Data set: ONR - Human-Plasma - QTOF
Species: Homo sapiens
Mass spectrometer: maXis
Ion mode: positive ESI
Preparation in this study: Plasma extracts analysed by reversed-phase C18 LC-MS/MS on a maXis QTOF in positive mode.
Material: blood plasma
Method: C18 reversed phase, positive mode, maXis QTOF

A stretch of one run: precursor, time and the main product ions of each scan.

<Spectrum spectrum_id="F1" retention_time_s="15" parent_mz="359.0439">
<peak_mz>126.975 132.004 138.052 146.019 160.035 175.045 189.061 199.991 204.025 226.006 243.033 255.034 257.049 269.049 270.053 283.029 287.061 301.039 315.053 359.043</peak_mz>
<y>7 21 4 11 5 6 6 28 25 7 5 23 16 100 8 4 6 37 8 57</y>
</Spectrum>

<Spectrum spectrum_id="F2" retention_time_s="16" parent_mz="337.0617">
<peak_mz>103.984 132.003 134.019 138.053 146.019 160.035 164.030 174.014 175.045 177.061 178.009 182.043 187.044 189.060 191.075 203.041 203.077 204.025 204.080 205.027 217.056 221.052 221.089 233.051 235.067 247.062 261.047 279.057 280.059 293.069 337.062</peak_mz>
<y>5 55 4 13 36 10 4 3 25 4 27 7 3 6 4 3 36 65 4 4 9 9 7 18 9 8 15 73 5 4 100</y>
</Spectrum>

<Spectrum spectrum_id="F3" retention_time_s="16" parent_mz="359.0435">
<peak_mz>120.003 126.973 132.003 138.052 146.019 160.037 175.046 189.060 199.990 204.024 226.005 241.015 243.031 255.034 257.048 269.048 270.053 287.059 301.038 315.051 359.045</peak_mz>
<y>6 8 25 4 7 6 5 6 46 28 10 5 6 26 20 100 13 6 50 12 53</y>
</Spectrum>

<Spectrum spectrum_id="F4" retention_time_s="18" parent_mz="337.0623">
<peak_mz>132.003 138.052 146.018 160.036 164.030 169.036 174.012 175.045 177.064 178.008 189.062 190.008 203.039 203.078 204.025 205.029 206.984 213.044 217.057 221.053 221.086 224.990 231.055 233.051 235.067 243.003 247.063 261.044 271.050 275.059 279.057 280.061 289.062 293.068 317.057 337.062</peak_mz>
<y>48 18 42 9 6 17 4 23 3 28 9 5 3 41 64 4 4 5 9 11 9 4 10 22 9 6 10 14 4 4 85 6 5 4 6 100</y>
</Spectrum>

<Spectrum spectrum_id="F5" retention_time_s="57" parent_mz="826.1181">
<peak_mz>188.071 189.074 205.097 249.058 622.029 623.036</peak_mz>
<y>34 6 17 4 100 13</y>
</Spectrum>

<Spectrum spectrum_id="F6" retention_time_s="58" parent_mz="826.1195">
<peak_mz>188.071 205.097 622.029 623.033</peak_mz>
<y>41 16 100 17</y>
</Spectrum>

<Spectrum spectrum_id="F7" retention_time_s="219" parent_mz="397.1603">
<peak_mz>113.023 361.183 362.186 395.216 397.161</peak_mz>
<y>1 6 1 1 100</y>
</Spectrum>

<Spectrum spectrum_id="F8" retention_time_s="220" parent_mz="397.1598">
<peak_mz>235.145 361.182 362.189 397.160</peak_mz>
<y>1 7 1 100</y>
</Spectrum>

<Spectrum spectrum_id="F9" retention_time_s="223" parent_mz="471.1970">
<peak_mz>108.044 113.021 156.077 259.115 361.187 435.221 436.224 471.197</peak_mz>
<y>1 1 1 1 1 10 2 100</y>
</Spectrum>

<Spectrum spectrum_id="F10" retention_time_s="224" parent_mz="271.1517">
<peak_mz>271.150</peak_mz>
<y>100</y>
</Spectrum>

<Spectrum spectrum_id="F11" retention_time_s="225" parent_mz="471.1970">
<peak_mz>113.020 129.056 156.075 353.092 435.226 471.197</peak_mz>
<y>2 2 6 2 10 100</y>
</Spectrum>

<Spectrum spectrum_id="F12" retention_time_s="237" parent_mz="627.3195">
<peak_mz>457.996 542.007 569.307 624.037 625.033 627.320</peak_mz>
<y>6 11 6 100 13 63</y>
</Spectrum>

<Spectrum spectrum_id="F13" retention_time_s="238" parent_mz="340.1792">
<peak_mz>105.033 229.071</peak_mz>
<y>94 100</y>
</Spectrum>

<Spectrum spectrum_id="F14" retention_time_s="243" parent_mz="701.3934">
<peak_mz>644.010 701.394</peak_mz>
<y>13 100</y>
</Spectrum>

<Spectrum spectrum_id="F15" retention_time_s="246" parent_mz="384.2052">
<peak_mz>133.086 154.934 331.220 384.205</peak_mz>
<y>7 13 8 100</y>
</Spectrum>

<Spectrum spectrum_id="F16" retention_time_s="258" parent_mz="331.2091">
<peak_mz>168.082 198.092 199.125 210.094 213.105 226.074 227.119 228.122 229.067 237.105 238.090 240.084 241.097 247.086 255.114 256.118 268.086 273.161 283.108 301.119 329.194 331.209</peak_mz>
<y>1 1 1 1 1 1 4 1 1 1 1 1 2 1 12 1 1 1 1 1 9 100</y>
</Spectrum>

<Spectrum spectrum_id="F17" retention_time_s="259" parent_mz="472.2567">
<peak_mz>142.937 144.076 177.116 288.193 308.222 469.209 469.248 469.744 470.242 472.256</peak_mz>
<y>3 3 2 2 2 3 5 3 2 100</y>
</Spectrum>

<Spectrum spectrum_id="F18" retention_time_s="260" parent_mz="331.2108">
<peak_mz>210.090 211.091 213.104 226.075 227.117 229.096 240.090 241.097 242.103 255.113 268.097 283.106 284.106 329.196 331.210</peak_mz>
<y>7 6 6 25 16 17 19 100 10 26 6 42 5 14 88</y>
</Spectrum>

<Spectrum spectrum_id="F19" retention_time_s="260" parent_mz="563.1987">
<peak_mz>345.194 389.228 491.252 527.222 529.219 563.202</peak_mz>
<y>2 3 2 9 4 100</y>
</Spectrum>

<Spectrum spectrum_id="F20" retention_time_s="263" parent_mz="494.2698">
<peak_mz>332.219 333.059 333.229 455.181 491.160 492.165 492.294 494.269</peak_mz>
<y>10 4 5 10 100 34 8 62</y>
</Spectrum>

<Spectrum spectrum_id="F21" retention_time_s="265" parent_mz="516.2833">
<peak_mz>89.061 432.224 513.281 513.777 514.289 516.282</peak_mz>
<y>2 1 4 4 5 100</y>
</Spectrum>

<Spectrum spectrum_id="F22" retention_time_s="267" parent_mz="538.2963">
<peak_mz>133.085 158.060 219.079 359.984 535.294 536.275 538.295</peak_mz>
<y>2 2 3 2 3 2 100</y>
</Spectrum>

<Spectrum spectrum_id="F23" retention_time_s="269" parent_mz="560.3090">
<peak_mz>177.114 347.223 387.216 557.803 560.308</peak_mz>
<y>2 4 9 4 100</y>
</Spectrum>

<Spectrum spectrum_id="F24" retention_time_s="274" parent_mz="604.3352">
<peak_mz>133.088 601.320 604.336</peak_mz>
<y>3 3 100</y>
</Spectrum>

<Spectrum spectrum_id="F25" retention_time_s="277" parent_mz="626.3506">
<peak_mz>478.994 540.010 541.006 622.023 623.031 624.032 626.349</peak_mz>
<y>4 4 10 6 100 32 16</y>
</Spectrum>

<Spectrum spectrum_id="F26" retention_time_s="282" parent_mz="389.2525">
<peak_mz>124.996 130.064 131.067 132.044 146.062 157.079 158.059 173.067 175.085 185.072 186.080 219.077 258.148 293.167 329.192 346.172 389.251</peak_mz>
<y>1 4 2 4 2 2 10 1 4 1 2 4 1 2 2 1 100</y>
</Spectrum>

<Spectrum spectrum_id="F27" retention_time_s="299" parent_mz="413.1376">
<peak_mz>117.070 142.939 143.088 144.936 145.102 157.099 159.116 183.117 197.132 198.137 211.150 213.164 214.168 253.196 254.199</peak_mz>
<y>5 100 5 5 6 7 5 5 13 6 5 15 6 23 8</y>
</Spectrum>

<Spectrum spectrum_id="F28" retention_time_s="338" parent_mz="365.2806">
<peak_mz>69.045 111.080 157.086 223.065 233.228 265.116 283.122 284.129 301.134 302.135 319.142 320.146 325.171 347.267 365.281</peak_mz>
<y>28 17 5 5 9 5 23 5 29 6 36 5 7 8 100</y>
</Spectrum>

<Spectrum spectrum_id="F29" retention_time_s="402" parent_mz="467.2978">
<peak_mz>395.206 464.274 465.281 467.299</peak_mz>
<y>5 5 10 100</y>
</Spectrum>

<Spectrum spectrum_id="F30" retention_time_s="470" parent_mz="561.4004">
<peak_mz>317.202 349.292 559.393 561.399</peak_mz>
<y>5 4 8 100</y>
</Spectrum>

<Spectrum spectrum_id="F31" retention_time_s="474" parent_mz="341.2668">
<peak_mz>280.265 298.274 341.266</peak_mz>
<y>8 5 100</y>
</Spectrum>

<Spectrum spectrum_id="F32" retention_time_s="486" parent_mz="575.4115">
<peak_mz>80.946 343.229 515.261 575.413</peak_mz>
<y>2 2 2 100</y>
</Spectrum>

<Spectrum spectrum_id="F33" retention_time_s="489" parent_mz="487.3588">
<peak_mz>137.096 263.048 264.046 319.109 320.104 375.173 376.172 431.234 431.358 487.359</peak_mz>
<y>3 18 3 26 4 33 11 5 3 100</y>
</Spectrum>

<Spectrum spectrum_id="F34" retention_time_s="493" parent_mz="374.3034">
<peak_mz>107.047 120.081 166.088 283.257 374.304</peak_mz>
<y>2 15 6 2 100</y>
</Spectrum>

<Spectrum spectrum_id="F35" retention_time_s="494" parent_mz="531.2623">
<peak_mz>123.045 361.232 362.236 375.169 529.351 531.262</peak_mz>
<y>5 15 6 5 10 100</y>
</Spectrum>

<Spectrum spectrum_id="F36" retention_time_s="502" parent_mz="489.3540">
<peak_mz>80.948 107.086 121.103 133.102 196.862 217.083 263.053 302.824 319.105 375.177 451.299 452.310 487.342 489.357</peak_mz>
<y>5 5 5 5 4 6 5 5 6 10 7 4 8 100</y>
</Spectrum>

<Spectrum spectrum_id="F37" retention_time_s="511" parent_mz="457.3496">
<peak_mz>80.949 343.221 344.224 345.235 457.350</peak_mz>
<y>4 36 4 7 100</y>
</Spectrum>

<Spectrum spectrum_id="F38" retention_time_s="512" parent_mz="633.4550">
<peak_mz>128.953 343.224 345.239 355.216 631.454 633.453</peak_mz>
<y>4 28 10 5 7 100</y>
</Spectrum>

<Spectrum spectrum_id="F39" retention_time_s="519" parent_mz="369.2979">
<peak_mz>259.174 369.297</peak_mz>
<y>3 100</y>
</Spectrum>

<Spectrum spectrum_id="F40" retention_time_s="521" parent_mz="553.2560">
<peak_mz>80.949 298.349 419.178 550.630 551.633 553.256</peak_mz>
<y>4 4 5 62 32 100</y>
</Spectrum>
